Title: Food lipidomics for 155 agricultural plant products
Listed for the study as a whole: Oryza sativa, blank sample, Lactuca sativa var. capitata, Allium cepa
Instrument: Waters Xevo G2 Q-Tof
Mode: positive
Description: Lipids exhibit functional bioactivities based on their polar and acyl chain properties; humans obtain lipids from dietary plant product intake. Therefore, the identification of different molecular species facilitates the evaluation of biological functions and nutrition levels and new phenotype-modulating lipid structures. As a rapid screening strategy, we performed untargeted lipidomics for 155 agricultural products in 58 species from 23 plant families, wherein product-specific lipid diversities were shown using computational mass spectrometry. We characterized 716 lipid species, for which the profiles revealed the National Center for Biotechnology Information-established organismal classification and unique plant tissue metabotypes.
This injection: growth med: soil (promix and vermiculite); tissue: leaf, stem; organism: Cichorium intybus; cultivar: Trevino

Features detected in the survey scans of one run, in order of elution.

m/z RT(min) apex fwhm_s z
932.8707 9.92 4.6e2 3 -
125.1078 9.92 4.1e2 4 -
719.4624 9.92 4.0e2 4 -
858.8194 9.93 1.2e3 3 -
695.4630 9.93 6.4e2 3 -
894.5598 9.93 6.0e2 2 1
872.6054 9.93 7.0e2 4 -
784.5769 9.94 6.1e2 1 -
129.1001 9.94 5.4e2 2 -
698.4914 9.94 4.4e2 1 -
910.8376 9.94 9.7e2 4 1
859.8187 9.95 9.8e2 4 -
392.2929 9.95 7.5e2 2 -
575.5043 9.95 6.0e2 2 -
900.8327 9.95 4.7e2 1 -
139.1223 9.95 3.8e2 6 -
1056.9771 9.95 3.4e2 2 -
1499.3651 9.95 3.4e2 1 -
899.8332 9.95 3.4e2 2 -
871.5747 9.95 1.6e3 17 -
713.4837 9.95 4.6e2 3 -
398.3858 9.95 4.2e2 5 -
716.5338 9.95 3.4e2 2 -
911.8303 9.96 6.4e2 3 -
860.7912 9.96 5.7e2 2 -
958.8842 9.96 4.2e2 3 -
758.5937 9.96 3.3e2 2 1
873.5698 9.96 3.1e2 3 -
137.1041 9.96 3.3e2 1 -
147.9309 9.96 1.0e3 19 -
241.2050 9.96 3.5e2 8 -
757.5659 9.96 3.4e2 2 -
536.4391 9.97 7.7e2 15 -
712.4835 9.97 8.4e2 4 -
893.5228 9.97 5.3e2 2 -
695.4804 9.97 3.9e2 2 -
714.5061 9.98 1.6e3 10 -
169.1285 9.98 5.3e2 2 -
689.4868 9.98 3.4e2 2 -
575.5141 9.98 3.4e2 3 -
391.2886 9.98 1.3e3 5 -
697.4652 9.98 3.3e2 2 -
691.5176 9.99 5.9e2 2 -
859.8319 9.99 5.3e2 2 -
575.5010 9.99 5.0e2 7 -
1062.9257 9.99 4.2e2 2 -
1513.2740 9.99 4.0e2 1 -
872.5814 9.99 9.4e2 6 -
409.3894 9.99 8.4e2 2 -
118.0833 9.99 3.4e2 3 -
673.6747 9.99 3.1e2 2 -
695.4634 10.00 7.0e2 3 1
688.4803 10.00 6.5e2 7 -
691.5134 10.00 6.1e2 7 -
279.1597 10.00 5.4e2 3 -
183.1509 10.00 4.1e2 3 -
959.8977 10.00 3.8e2 2 -
715.5102 10.01 7.2e2 3 -
537.4356 10.01 4.4e2 1 -
690.5130 10.02 1.5e3 3 -
409.3808 10.02 7.3e2 1 -
713.4725 10.02 3.7e2 2 -
128.1057 10.02 3.3e2 5 -
170.1293 10.02 1.2e3 8 -
128.1086 10.02 5.9e2 3 -
241.2032 10.02 3.4e2 2 -
427.3807 10.02 3.1e2 3 -
695.4780 10.03 5.0e2 4 -
758.5726 10.03 4.9e2 3 -
714.4983 10.03 1.3e3 3 -
170.1257 10.03 8.7e2 2 -
169.1324 10.03 5.4e2 4 -
697.4545 10.03 4.8e2 1 -
688.5096 10.03 4.5e2 1 -
190.9582 10.04 7.7e2 12 -
545.5103 10.04 5.4e2 4 -
712.4872 10.04 1.4e3 6 -
871.5877 10.04 9.5e2 2 -
545.5014 10.04 5.0e2 2 -
936.8654 10.04 3.6e2 2 -
410.3817 10.04 3.3e2 2 -
1427.9622 10.05 3.8e2 2 -
429.3787 10.05 3.4e2 2 -
673.4844 10.05 3.3e2 3 1
895.5511 10.05 3.1e2 2 -
758.5525 10.06 5.5e2 3 -
984.8866 10.06 5.0e2 2 -
697.4770 10.06 4.6e2 2 -
139.1197 10.06 4.2e2 3 -
690.5066 10.06 1.6e3 7 -
1002.7258 10.06 5.0e2 2 -
953.8795 10.06 4.8e2 2 -
1060.0014 10.07 1.1e3 3 -
712.4939 10.07 8.2e2 2 -
445.3668 10.07 3.7e2 3 -
938.8824 10.07 3.5e2 2 -
716.5153 10.07 7.2e2 3 1
952.8884 10.08 1.2e3 4 -
913.8448 10.08 5.9e2 2 -
691.5051 10.08 5.1e2 4 -
183.1503 10.08 3.4e2 3 -
1001.7108 10.08 1.3e3 4 -
1416.0592 10.08 7.4e2 4 -
713.4990 10.08 6.3e2 3 -
985.9050 10.08 4.9e2 1 -
980.8600 10.08 4.2e2 2 -
1027.9276 10.08 3.4e2 2 -
190.9596 10.09 6.0e2 2 -
1061.0073 10.09 5.3e2 6 -
1150.8650 10.09 3.3e2 2 -
952.8742 10.10 1.1e3 5 1
279.1598 10.10 4.6e2 3 -
951.8777 10.10 1.0e3 3 -
893.5388 10.10 6.1e2 2 -
1034.9280 10.10 4.1e2 3 1
916.8118 10.10 4.1e2 1 -
397.3914 10.10 3.7e2 2 -
760.5835 10.10 3.4e2 3 -
130.0465 10.10 3.1e2 2 -
1060.0101 10.10 1.3e3 4 -
149.0232 10.10 9.6e2 8 -
716.5303 10.10 5.8e2 2 -
1003.7145 10.10 3.2e2 1 -
190.9551 10.11 7.9e2 2 -
1417.1161 10.11 4.6e2 3 -
114.0925 10.11 3.4e2 3 -
984.8942 10.11 9.2e2 2 -
1417.0640 10.11 8.1e2 2 -
951.8461 10.11 5.5e2 3 -
1000.7322 10.11 4.5e2 2 -
125.1061 10.11 4.0e2 2 -
894.5300 10.11 3.8e2 6 -
118.0875 10.11 3.1e2 5 -
409.3850 10.12 7.0e2 6 1
758.5800 10.12 5.3e2 2 -
169.1318 10.12 4.7e2 2 -
927.8633 10.12 4.6e2 4 -
1000.7112 10.13 6.5e2 1 -
695.4660 10.13 6.1e2 3 -
692.5214 10.13 3.8e2 2 -
712.5000 10.13 8.7e2 3 -
149.0249 10.13 6.3e2 2 -
893.5256 10.13 4.3e2 1 -
575.5113 10.14 4.4e2 1 -
884.8422 10.14 4.2e2 2 -
338.3419 10.14 4.2e2 5 -
397.3826 10.14 4.1e2 3 -
894.5546 10.14 3.5e2 1 -
183.1514 10.14 3.1e2 2 -
926.8362 10.14 9.3e2 2 -
715.5212 10.14 7.1e2 3 -
926.8738 10.15 5.6e2 3 1
129.1018 10.16 4.6e2 7 -
149.9308 10.17 9.8e2 6 -
673.4743 10.17 5.8e2 1 -
884.8608 10.17 5.1e2 1 -
872.5913 10.17 1.1e3 3 -
712.5034 10.17 6.8e2 5 -
758.5671 10.17 6.2e2 2 -
147.9350 10.17 5.2e2 1 -
893.5237 10.17 5.1e2 2 -
207.1523 10.17 3.3e2 1 -
1048.9037 10.18 1.6e3 4 -
391.2839 10.18 1.5e3 12 1
693.4413 10.18 5.6e2 3 -
713.4837 10.18 3.9e2 7 -
111.0889 10.18 3.9e2 2 -
871.5761 10.18 1.3e3 4 -
149.0267 10.18 8.2e2 3 -
537.4249 10.18 6.4e2 2 -
695.4518 10.18 5.6e2 3 -
893.5597 10.18 4.4e2 4 -
691.5061 10.19 6.6e2 3 -
688.4962 10.19 6.0e2 6 -
1050.9194 10.19 4.7e2 4 -
697.4738 10.20 5.3e2 2 -
716.5189 10.20 5.2e2 4 -
147.9263 10.20 5.0e2 2 -
118.0835 10.20 3.9e2 3 -
696.4754 10.20 3.9e2 3 -
713.4995 10.20 4.2e2 2 -
1240.3325 10.20 4.1e2 2 1
718.5367 10.20 3.3e2 2 -
782.5615 10.20 3.2e2 2 -
170.1295 10.21 9.6e2 5 -
1090.9422 10.21 4.2e2 3 -
1048.9118 10.21 1.4e3 6 1
716.7258 10.22 9.9e2 4 1
425.7940 10.22 5.2e2 1 -
894.5706 10.22 3.9e2 2 -
429.3735 10.22 8.8e2 2 -
690.5045 10.23 1.4e3 11 -
712.4874 10.23 6.3e2 2 -
695.4417 10.23 5.9e2 2 -
279.1610 10.23 3.8e2 3 -
872.5886 10.23 8.0e2 1 -
893.5139 10.23 6.3e2 1 -
673.4639 10.23 3.4e2 2 -
976.9120 10.23 3.3e2 2 -
756.5468 10.23 3.1e2 4 -
241.2032 10.24 5.6e2 2 -
691.4983 10.24 3.2e2 1 -
719.4646 10.24 3.2e2 2 -
125.1069 10.24 3.4e2 1 -
199.1733 10.25 4.9e2 2 -
913.8539 10.25 4.1e2 1 -
714.5117 10.25 1.5e3 1 -
873.6054 10.25 3.6e2 2 -
190.9601 10.26 5.6e2 2 -
717.4384 10.26 4.0e2 5 -
1240.8744 10.26 3.8e2 1 -
429.3561 10.26 3.7e2 2 -
692.5210 10.26 3.2e2 2 -
716.7355 10.26 4.7e2 2 -
893.5518 10.26 4.8e2 2 -
913.8316 10.26 4.3e2 2 -
864.8080 10.26 3.3e2 1 -
169.1345 10.27 7.3e2 2 -
696.4779 10.27 5.1e2 2 -
429.3782 10.27 5.0e2 2 -
171.1507 10.27 4.5e2 1 -
914.8532 10.27 4.0e2 2 -
894.5382 10.27 3.2e2 8 -
912.8529 10.28 1.4e3 3 -
391.2852 10.28 1.2e3 3 1
794.7670 10.28 4.4e2 2 -
190.9576 10.28 8.5e2 8 -
536.4402 10.28 7.6e2 7 -
894.5561 10.28 3.6e2 3 -
188.9583 10.29 1.1e3 6 -
913.8716 10.29 7.4e2 3 -
118.0871 10.29 6.9e2 1 -
575.5093 10.29 6.2e2 3 -
716.5240 10.29 5.9e2 7 1
913.8576 10.29 9.1e2 3 -
409.3806 10.29 5.8e2 3 -
872.5765 10.30 8.2e2 9 -
715.5089 10.30 5.8e2 2 -
111.0919 10.30 5.4e2 4 -
691.4991 10.30 5.4e2 2 -
241.2066 10.30 3.3e2 1 -
147.9319 10.30 1.0e3 7 -
429.3640 10.30 5.6e2 2 -
128.1078 10.30 3.1e2 7 -
697.4821 10.31 3.8e2 3 1
714.5262 10.31 4.9e2 2 -
756.5540 10.31 4.4e2 2 -
719.4598 10.32 4.9e2 2 -
151.1242 10.32 4.2e2 2 -
717.4542 10.32 3.9e2 3 -
954.8795 10.32 3.1e2 2 -
713.5118 10.32 4.1e2 4 -
1321.2275 10.32 4.9e2 3 1
1056.2772 10.32 3.3e2 2 -
871.5659 10.33 1.4e3 2 -
149.0225 10.33 8.3e2 2 -
782.5458 10.33 3.5e2 3 -
894.5521 10.33 3.2e2 3 -
536.4213 10.34 5.6e2 3 -
535.4192 10.34 4.2e2 1 -
691.5065 10.34 4.6e2 2 -
716.5116 10.34 4.5e2 2 -
241.2041 10.35 4.0e2 3 -
912.8465 10.35 3.9e2 1 -
690.5145 10.35 1.2e3 2 -
171.1499 10.35 3.2e2 4 -
1322.2073 10.36 3.8e2 2 -
169.1335 10.36 6.4e2 3 -
691.5304 10.36 3.6e2 3 -
695.4405 10.36 5.1e2 2 -
155.1077 10.37 3.6e2 1 -
714.5053 10.37 1.5e3 7 1
688.4894 10.37 6.3e2 10 -
111.0902 10.38 5.1e2 2 -
139.1214 10.38 3.3e2 3 -
170.1278 10.38 9.6e2 3 -
836.8340 10.38 6.5e2 2 -
894.5449 10.38 4.7e2 3 -
780.5485 10.39 4.1e2 2 -
695.4597 10.39 5.3e2 8 -
689.4800 10.39 3.1e2 3 -
391.2826 10.39 1.3e3 9 -
893.5489 10.39 5.6e2 3 -
782.5922 10.39 3.1e2 3 -
712.4868 10.40 8.4e2 5 -
691.5082 10.40 7.0e2 3 -
894.5648 10.40 6.5e2 2 -
1323.2055 10.40 4.9e2 1 -
1322.2448 10.40 3.3e2 3 -
207.1622 10.40 3.3e2 1 -
409.3806 10.41 8.1e2 3 -
715.5214 10.41 6.6e2 3 -
688.5000 10.41 4.7e2 2 -
125.1073 10.41 3.9e2 6 -
149.9312 10.42 9.9e2 9 -
129.1013 10.42 3.6e2 4 -
889.8420 10.42 3.6e2 2 -
188.9613 10.42 6.4e2 3 -
928.8424 10.42 5.4e2 3 -
1206.0673 10.42 3.2e2 3 -
714.4983 10.43 1.1e3 2 -
445.3709 10.43 3.4e2 2 -
537.4328 10.43 3.3e2 2 -
128.1058 10.43 3.1e2 4 -
147.9322 10.43 1.1e3 20 -
927.8703 10.43 6.5e2 4 -
894.5591 10.43 5.7e2 2 -
977.7042 10.43 5.5e2 5 -
913.8727 10.43 3.4e2 1 -
575.5201 10.43 3.2e2 2 -
719.4695 10.44 4.7e2 5 -
914.8357 10.44 4.4e2 2 -
188.9568 10.44 1.0e3 6 -
427.3834 10.44 6.4e2 1 -
928.8971 10.44 4.6e2 4 -
241.1987 10.44 3.8e2 4 -
674.5006 10.44 3.2e2 2 -
716.5180 10.45 7.0e2 7 -
409.3780 10.45 6.8e2 3 -
691.5053 10.45 4.5e2 2 -
914.8735 10.45 3.4e2 2 -
913.8256 10.45 3.1e2 2 -
927.8480 10.45 4.3e2 2 -
207.1583 10.45 3.8e2 2 -
715.5013 10.46 6.6e2 1 -
928.8621 10.46 5.1e2 2 -
714.5105 10.46 1.6e3 3 -
190.9630 10.46 3.8e2 2 -
977.7159 10.46 6.0e2 3 -
912.8533 10.47 9.9e2 4 -
975.7048 10.47 6.0e2 3 1
199.1694 10.47 4.8e2 3 -
183.1459 10.47 4.0e2 4 -
171.1490 10.47 3.6e2 4 -
575.5011 10.47 3.5e2 2 -
719.4480 10.47 3.8e2 3 -
912.8392 10.48 7.8e2 3 -
914.8663 10.48 4.4e2 3 -
758.5713 10.48 4.0e2 3 -
696.4701 10.48 3.8e2 3 -
1321.2315 10.48 6.8e2 2 -
888.8555 10.48 6.3e2 2 -
1081.9475 10.48 3.4e2 1 -
986.9046 10.49 3.5e2 2 -
712.4964 10.49 8.4e2 3 -
913.8537 10.49 7.4e2 3 -
928.8810 10.49 4.5e2 2 -
207.1532 10.49 3.2e2 2 -
716.5117 10.50 4.9e2 4 -
392.2848 10.50 3.7e2 2 -
872.5767 10.50 9.7e2 3 -
536.4396 10.50 7.9e2 3 -
139.1238 10.50 3.6e2 2 -
338.3327 10.51 4.3e2 3 -
169.1338 10.51 9.0e2 2 -
691.5090 10.52 8.0e2 2 -
688.4783 10.52 3.4e2 2 -
688.4885 10.52 5.1e2 3 -
241.2027 10.52 4.8e2 2 -
912.8758 10.53 3.6e2 3 -
536.4330 10.53 5.7e2 6 -
758.5807 10.53 5.0e2 2 -
871.5742 10.54 1.1e3 8 -
575.4996 10.55 5.1e2 3 -
167.0327 10.55 5.0e2 2 -
719.7379 10.55 4.5e2 2 -
717.4482 10.55 3.6e2 2 -
695.4594 10.55 5.9e2 3 -
720.7616 10.55 4.8e2 4 -
710.4730 10.55 4.0e2 2 -
894.5377 10.55 3.2e2 7 -
691.4962 10.56 4.4e2 2 1
720.4800 10.56 4.1e2 2 -
1322.2484 10.57 5.7e2 2 -
719.4553 10.57 4.7e2 6 1
717.4349 10.58 3.7e2 3 -
689.4911 10.58 3.2e2 6 -
718.7458 10.58 1.3e3 5 -
149.0237 10.58 9.5e2 3 -
409.3850 10.58 8.5e2 6 -
690.5237 10.58 7.9e2 4 -
872.5915 10.58 4.8e2 2 -
139.1231 10.58 3.3e2 5 -
712.4784 10.58 5.6e2 2 -
125.1071 10.58 3.9e2 2 -
719.7387 10.59 5.4e2 2 -
190.9568 10.60 7.2e2 14 -
171.1414 10.60 4.3e2 2 -
714.5070 10.60 1.1e3 4 -
893.5330 10.61 5.4e2 3 1
149.9298 10.61 6.9e2 4 -
111.0912 10.62 5.5e2 3 -
183.1499 10.62 5.2e2 2 -
712.4547 10.62 4.5e2 3 -
872.5714 10.62 5.7e2 2 -
697.4786 10.62 4.7e2 6 -
129.1049 10.62 3.6e2 2 -
758.5607 10.63 3.5e2 2 -
188.9592 10.63 8.4e2 4 -
1241.3405 10.63 3.8e2 1 -
